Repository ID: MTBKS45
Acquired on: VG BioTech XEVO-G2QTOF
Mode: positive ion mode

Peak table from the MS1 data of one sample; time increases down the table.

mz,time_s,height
140.996,494,2.7e2
158.004,494,2.8e2
182.985,495,6.3e2
128.950,495,3.8e2
137.987,495,3.6e2
156.970,495,2.8e2
186.979,495,2.9e2
171.995,495,3.3e2
113.018,495,3.2e2
112.519,496,4.5e2
186.982,496,4.1e2
110.521,496,3.8e2
139.991,496,3.6e2
111.526,496,3.2e2
169.978,496,3.4e2
199.988,496,4.3e2
154.990,497,4.5e2
158.007,497,3.4e2
159.968,497,2.9e2
111.518,498,4.5e2
140.994,498,2.8e2
128.950,499,3.3e2
169.977,499,2.9e2
113.019,499,3.0e2
199.990,499,3.3e2
171.148,500,3.2e2
113.017,501,4.4e2
186.984,501,2.9e2
111.521,501,6.3e2
139.987,501,4.2e2
159.966,502,2.7e2
171.992,502,3.5e2
128.950,503,4.3e2
110.520,503,3.5e2
186.983,505,3.3e2
130.967,505,6.3e2
110.521,505,4.0e2
223.990,505,2.8e2
159.965,506,3.2e2
139.985,506,3.3e2
